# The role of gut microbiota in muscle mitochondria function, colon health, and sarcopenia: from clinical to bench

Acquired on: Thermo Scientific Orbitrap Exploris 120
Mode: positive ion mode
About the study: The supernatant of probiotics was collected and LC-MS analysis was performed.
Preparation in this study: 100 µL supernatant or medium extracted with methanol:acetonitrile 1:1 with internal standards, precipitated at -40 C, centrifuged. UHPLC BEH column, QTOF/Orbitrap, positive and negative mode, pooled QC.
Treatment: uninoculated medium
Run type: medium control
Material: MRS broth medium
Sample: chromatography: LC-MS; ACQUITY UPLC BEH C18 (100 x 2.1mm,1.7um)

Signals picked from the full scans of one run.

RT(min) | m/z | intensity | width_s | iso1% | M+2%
1.17 | 626.1 | 1.1e6 | 7 | - | -
1.17 | 101.6 | 9.9e5 | 9 | - | -
1.17 | 887.1 | 9.3e5 | 4 | - | -
1.17 | 995.6 | 7.6e5 | 12 | - | -
1.17 | 84.1 | 7.5e5 | 13 | - | -
1.17 | 989.1 | 6.9e5 | 5 | - | -
1.17 | 180.1 | 5.5e5 | 12 | - | -
1.17 | 72.1 | 5.4e5 | 12 | - | -
1.18 | 830.5 | 1.6e6 | 10 | - | -
1.18 | 150.1 | 1.1e6 | 5 | - | -
1.18 | 197.1 | 8.5e5 | 5 | - | -
1.18 | 205.2 | 6.1e5 | 7 | - | -
1.18 | 603.7 | 5.7e5 | 3 | - | -
1.19 | 651.1 | 4.4e6 | 17 | - | -
1.19 | 651.4 | 4.1e6 | 18 | - | -
1.19 | 665.1 | 2.6e6 | 11 | - | -
1.19 | 851.5 | 1.5e6 | 7 | - | -
1.19 | 315.1 | 1.2e6 | 5 | - | -
1.19 | 907.6 | 1.1e6 | 9 | - | -
1.19 | 627.7 | 9.5e5 | 13 | - | -
1.19 | 641.4 | 7.7e5 | 10 | - | -
1.19 | 206.0 | 7.5e5 | 5 | - | -
1.19 | 160.1 | 6.7e5 | 13 | - | -
1.20 | 184.1 | 7.3e6 | 5 | - | -
1.20 | 377.2 | 6.1e6 | 10 | 35 | -
1.20 | 738.4 | 1.3e6 | 11 | - | -
1.20 | 358.3 | 1.2e6 | 8 | - | -
1.20 | 618.1 | 1.1e6 | 8 | - | -
1.20 | 475.7 | 1.1e6 | 8 | - | -
1.20 | 917.1 | 9.9e5 | 8 | - | -
1.20 | 872.1 | 9.6e5 | 4 | - | -
1.20 | 640.8 | 9.4e5 | 11 | - | -
1.20 | 611.7 | 8.7e5 | 13 | - | -
1.20 | 656.1 | 8.5e5 | 10 | - | -
1.20 | 931.1 | 6.5e5 | 7 | - | -
1.20 | 757.5 | 5.9e5 | 9 | - | -
1.20 | 611.1 | 5.9e5 | 7 | - | -
1.21 | 267.1 | 2.1e6 | 6 | - | -
1.21 | 641.8 | 2.1e6 | 17 | - | -
1.21 | 821.0 | 2.0e6 | 15 | - | -
